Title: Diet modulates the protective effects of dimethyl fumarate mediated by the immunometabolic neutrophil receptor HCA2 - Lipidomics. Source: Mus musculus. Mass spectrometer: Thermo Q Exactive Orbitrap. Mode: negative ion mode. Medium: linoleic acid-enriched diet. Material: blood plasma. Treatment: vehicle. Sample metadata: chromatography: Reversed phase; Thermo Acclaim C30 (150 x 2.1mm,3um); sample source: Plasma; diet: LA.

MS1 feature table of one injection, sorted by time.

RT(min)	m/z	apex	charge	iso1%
9.83	780.555	4.4e5	-	-
9.83	1733.175	3.8e5	-	-
9.83	782.530	3.5e5	-	-
9.83	908.564	3.5e5	1	69
9.83	1800.158	2.0e5	-	-
9.83	1757.177	1.5e5	-	-
9.83	2588.675	1.3e5	-	-
9.83	2627.690	1.2e5	-	-
9.83	2591.680	1.1e5	-	-
9.83	1874.087	1.1e5	-	-
9.89	1646.129	7.6e5	1	56
9.89	848.604	6.1e5	1	56
9.89	997.526	4.8e5	1	51
9.89	763.570	4.5e5	-	-
9.89	1713.109	4.3e5	1	88
9.89	1740.127	3.5e5	1	50
9.89	1781.096	2.3e5	-	-
9.89	1842.130	2.0e5	1	83
9.89	1722.117	1.6e5	-	-
9.89	1885.103	1.4e5	-	-
9.89	1724.118	1.4e5	1	103
9.89	2625.684	1.1e5	-	-
9.95	990.568	9.5e5	1	61
9.95	1032.539	5.2e5	1	66
9.95	1058.555	4.2e5	1	63
9.95	1100.527	2.5e5	-	-
9.95	938.535	2.2e5	1	51
9.95	825.550	2.2e5	-	-
9.95	1493.129	2.1e5	-	-
9.95	1618.093	1.3e5	-	-
10.01	832.513	8.1e5	1	39
10.01	777.542	7.3e5	-	-
10.01	708.547	4.3e5	-	-
10.01	702.545	2.0e5	-	-
10.07	762.567	9.5e5	-	-
10.07	952.552	5.0e5	-	-
10.07	361.163	3.8e5	-	-
10.07	816.516	3.4e5	-	-
10.07	942.546	1.7e5	-	-
10.07	978.566	1.2e5	-	-
10.11	906.584	9.5e5	-	-
10.11	1668.143	6.5e5	-	-
10.11	672.498	3.8e5	-	-
10.11	1692.170	3.3e5	-	-
10.11	1736.130	2.7e5	-	-
10.11	1726.123	1.7e5	1	74
10.11	1570.138	1.4e5	-	-
10.11	2437.706	1.4e5	-	-
10.17	2463.707	1.0e6	1	106
10.17	1626.172	8.3e5	1	93
10.17	1748.127	8.3e5	1	116
10.17	806.536	7.7e5	-	-
10.17	2384.719	4.7e5	-	-
10.17	910.580	4.6e5	1	61
10.17	769.502	4.4e5	-	-
10.17	820.548	4.3e5	-	-
10.17	2405.735	4.1e5	1	159
10.17	1508.097	4.0e5	-	-
10.17	786.530	3.3e5	-	-
10.17	2531.693	3.0e5	1	196
10.17	1816.114	3.0e5	1	91
10.17	2410.742	2.7e5	1	74
10.17	2600.681	2.2e5	-	-
10.24	872.604	9.5e5	1	50
10.24	771.565	7.0e5	-	-
10.24	2489.721	5.3e5	1	124
10.24	845.565	4.4e5	1	53
10.24	1532.105	3.4e5	1	93
10.24	1648.189	3.3e5	-	-
10.24	808.549	3.2e5	-	-
10.24	1629.162	2.5e5	-	-
10.24	2433.735	2.1e5	-	-
10.24	1630.140	1.5e5	-	-
10.24	871.584	1.4e5	-	-
10.24	925.590	1.1e5	-	-
10.30	2473.753	1.1e6	1	72
10.30	2515.726	5.4e5	1	81
10.30	2541.741	5.1e5	1	63
10.30	898.618	3.4e5	1	46
10.30	1651.180	3.1e5	-	-
10.30	1558.113	2.6e5	-	-
10.30	1801.156	2.2e5	-	-
10.37	1609.185	9.1e5	-	-
10.37	1611.189	5.9e5	-	-
10.37	1656.144	5.6e5	-	-
10.37	1721.155	5.4e5	-	-
10.37	1746.160	3.1e5	-	-
10.37	1653.187	2.8e5	-	-
10.37	2440.713	2.2e5	-	-
10.37	1572.154	2.2e5	-	-
10.44	773.535	7.8e5	-	-
10.44	815.600	7.6e5	-	-
10.44	1671.143	6.2e5	1	75
10.44	851.630	5.4e5	-	-
10.44	940.552	5.2e5	-	-
10.44	782.572	3.0e5	-	-
10.50	1649.148	7.3e5	-	-
10.50	886.580	4.5e5	-	-
10.50	2337.731	4.5e5	-	-
10.56	258.420	1.0e6	-	-
10.56	258.197	9.2e5	-	-
10.56	1554.117	8.7e5	1	80
10.56	281.248	8.7e5	-	-
10.56	821.565	6.3e5	-	-
10.56	1603.171	5.8e5	1	90
10.56	2407.713	5.4e5	1	73
10.56	806.178	4.7e5	3	163
10.56	1496.498	4.5e5	-	-
10.56	1646.159	2.0e5	-	-
10.62	1581.151	4.9e5	1	79
10.62	773.581	4.8e5	-	-
10.62	261.199	3.8e5	-	-
10.62	261.311	2.9e5	-	-
10.69	2417.718	9.8e5	1	137
10.69	847.585	3.0e5	-	-
10.75	827.628	9.3e5	1	47
10.75	834.604	8.4e5	-	-
10.75	2468.744	7.3e5	-	-
10.75	2442.729	6.3e5	-	-
10.75	1629.185	2.9e5	-	-
10.75	838.559	1.2e5	-	-
10.82	2491.738	7.1e5	1	105
10.82	1610.136	5.8e5	-	-
10.82	1600.130	5.7e5	1	104
10.82	808.551	4.6e5	1	46
10.82	741.592	3.1e5	-	-
10.82	858.524	1.7e5	-	-
10.82	269.535	1.7e5	-	-
10.82	272.313	1.7e5	-	-
10.87	801.610	1.0e6	-	-
10.87	864.612	9.5e5	1	44
10.87	2541.750	9.1e5	-	-
10.87	2517.748	7.1e5	1	119
10.87	795.517	6.4e5	-	-
10.87	1679.205	6.3e5	1	48
10.87	871.577	6.0e5	-	-
10.87	936.598	4.7e5	-	-
10.87	2500.783	3.8e5	-	-
10.87	1576.131	3.5e5	-	-
10.87	1689.188	2.9e5	-	-
10.87	1624.190	2.0e5	-	-
10.87	968.573	1.7e5	-	-
10.91	814.597	8.6e5	1	58
10.91	2544.762	8.0e5	-	-
10.91	2610.737	3.7e5	-	-
10.91	948.596	1.9e5	-	-
10.96	833.555	9.6e5	-	-
10.96	2586.737	3.0e5	-	-
10.96	1526.118	2.3e5	-	-
11.02	1776.144	9.8e5	1	120
11.02	840.612	7.2e5	-	-
11.02	2494.752	7.2e5	1	97
11.02	2561.729	3.2e5	-	-
11.07	1742.150	1.1e6	-	-
11.07	2431.784	5.1e5	-	-
11.07	2526.721	5.1e5	1	100
11.07	2445.750	2.3e5	-	-
11.07	269.646	1.2e5	-	-
11.12	267.092	8.7e5	-	-
11.12	266.869	8.5e5	3	59
11.12	1617.411	7.8e5	-	-
11.12	1661.215	5.2e5	1	52
11.12	774.546	5.2e5	1	60
11.12	279.233	4.4e5	-	-
11.12	404.298	4.4e5	-	-
11.12	404.047	4.4e5	2	53
11.12	832.233	4.1e5	-	-
11.12	2288.704	3.6e5	-	-
11.12	699.495	3.5e5	-	-
11.12	266.972	3.3e5	-	-
11.12	2415.782	3.0e5	-	-
11.12	267.084	2.3e5	-	-
11.12	283.264	1.8e5	-	-
11.19	1606.158	6.2e5	1	114
11.19	847.583	5.7e5	-	-
11.19	872.605	3.7e5	-	-
11.19	2392.756	2.5e5	1	134
11.25	850.562	7.9e5	1	44
11.25	1528.130	5.7e5	1	99
11.25	862.596	4.1e5	-	-
11.25	2498.779	1.8e5	-	-
11.29	792.557	7.9e5	-	-
11.29	912.593	5.6e5	1	46
11.29	2537.732	4.9e5	1	133
11.29	758.535	4.8e5	1	68
11.29	1628.186	4.5e5	1	105
11.29	1392.933	4.1e5	-	-
11.29	2408.715	4.1e5	-	-
11.29	1604.181	3.5e5	1	94
11.29	2364.730	1.5e5	-	-
11.29	2443.747	1.3e5	-	-
11.34	826.564	7.5e5	-	-
11.34	782.570	3.5e5	-	-
11.34	2434.738	3.1e5	1	136
11.34	1644.959	3.0e5	-	-
11.34	2475.688	2.9e5	-	-
11.40	931.553	1.1e6	1	57
11.40	834.566	9.5e5	1	63
11.40	902.518	5.7e5	-	-
11.40	1717.144	5.2e5	1	104
